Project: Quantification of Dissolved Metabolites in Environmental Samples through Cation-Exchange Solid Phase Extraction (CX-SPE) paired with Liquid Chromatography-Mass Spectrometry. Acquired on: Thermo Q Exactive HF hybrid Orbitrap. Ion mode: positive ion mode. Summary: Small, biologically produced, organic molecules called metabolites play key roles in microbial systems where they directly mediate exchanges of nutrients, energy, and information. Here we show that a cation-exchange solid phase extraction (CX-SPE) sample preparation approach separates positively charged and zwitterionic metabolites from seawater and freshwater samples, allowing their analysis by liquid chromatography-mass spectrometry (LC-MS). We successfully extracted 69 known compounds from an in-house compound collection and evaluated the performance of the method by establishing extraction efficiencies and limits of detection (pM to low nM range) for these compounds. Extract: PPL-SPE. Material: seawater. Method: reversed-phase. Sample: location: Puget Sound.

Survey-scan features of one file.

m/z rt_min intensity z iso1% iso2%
200.122 0.94 1.3e5 - - -
104.031 0.94 1.2e5 - - -
131.930 0.94 1.0e5 - - -
126.983 0.94 7.7e4 - - -
142.997 0.94 7.4e4 - - -
182.103 0.94 3.9e5 - - -
165.076 0.94 3.7e5 - - -
189.124 0.94 3.5e5 - - -
210.134 0.94 3.2e5 - - -
170.118 0.94 1.9e5 - - -
270.145 0.94 1.7e5 - - -
145.050 0.94 1.4e5 - - -
315.131 0.94 1.3e5 - - -
127.039 0.94 1.3e5 - - -
152.036 0.94 1.3e5 - - -
241.155 0.94 1.3e5 - - -
130.017 0.94 8.9e4 - - -
262.165 0.95 3.6e5 - - -
123.056 0.95 2.4e5 - - -
122.529 0.95 1.5e5 - - -
148.076 0.95 1.3e5 - - -
226.144 0.95 1.3e5 - - -
129.020 0.95 9.8e4 - - -
121.027 0.95 8.9e4 - - -
199.094 0.95 8.8e4 - - -
136.040 0.95 8.5e4 - - -
159.017 0.95 8.5e4 - - -
390.104 0.95 7.1e4 - - -
153.077 0.95 2.2e5 - - -
256.119 0.95 2.2e5 - - -
279.138 0.95 1.8e5 - - -
106.066 0.95 1.1e5 - - -
201.087 0.95 1.1e5 - - -
132.004 0.95 9.8e4 - - -
228.087 0.95 7.5e4 - - -
368.146 0.95 6.7e4 - - -
215.090 0.96 4.3e5 - - -
109.077 0.96 3.1e5 - - -
201.037 0.96 2.6e5 - - -
256.176 0.96 1.1e5 - - -
172.019 0.96 1.1e5 - - -
137.071 0.96 1.1e5 - - -
175.097 0.96 1.0e5 - - -
198.149 0.96 9.6e4 - - -
209.965 0.96 9.3e4 - - -
131.012 0.96 8.5e4 - - -
218.975 0.96 3.9e5 - - -
170.081 0.96 3.1e5 - - -
222.113 0.96 2.0e5 - - -
221.093 0.96 1.3e5 - - -
347.193 0.96 1.1e5 - - -
207.986 0.96 1.0e5 - - -
157.123 0.96 8.6e4 - - -
276.156 0.96 7.7e4 - - -
252.087 0.96 7.6e4 - - -
161.081 0.97 2.3e5 - - -
220.155 0.97 1.5e5 - - -
144.043 0.97 1.3e5 - - -
165.046 0.97 1.0e5 - - -
123.092 0.97 8.5e4 - - -
315.096 0.97 8.2e4 - - -
152.107 0.97 3.7e5 - - -
196.016 0.97 3.6e5 - - -
195.959 0.97 1.9e5 - - -
126.128 0.97 1.9e5 - - -
186.076 0.97 1.8e5 - - -
274.177 0.97 1.5e5 - - -
189.044 0.97 1.4e5 - - -
193.097 0.97 1.1e5 - - -
177.103 0.97 9.3e4 - - -
168.139 0.97 8.5e4 - - -
342.192 0.97 8.0e4 - - -
254.114 0.97 7.2e4 - - -
194.018 0.98 3.4e5 - - -
154.050 0.98 3.4e5 - - -
157.086 0.98 1.2e5 - - -
267.146 0.98 1.1e5 - - -
280.118 0.98 1.1e5 - - -
210.076 0.98 9.5e4 - - -
172.108 0.98 9.0e4 - - -
366.130 0.98 8.4e4 - - -
312.156 0.98 8.3e4 - - -
309.145 0.98 8.2e4 - - -
259.093 0.98 7.8e4 - - -
273.127 0.98 7.1e4 - - -
166.073 0.98 2.5e5 - - -
130.087 0.98 2.5e5 - - -
194.140 0.98 2.2e5 - - -
154.086 0.98 1.4e5 - - -
145.097 0.98 1.4e5 - - -
316.114 0.98 1.1e5 - - -
126.990 0.98 1.0e5 - - -
167.964 0.98 9.3e4 - - -
198.001 0.98 8.5e4 - - -
153.066 0.98 8.2e4 - - -
121.065 0.98 7.5e4 - - -
136.076 0.99 3.6e5 - - -
165.055 0.99 2.3e5 - - -
196.083 0.99 1.5e5 - - -
192.102 0.99 1.2e5 - - -
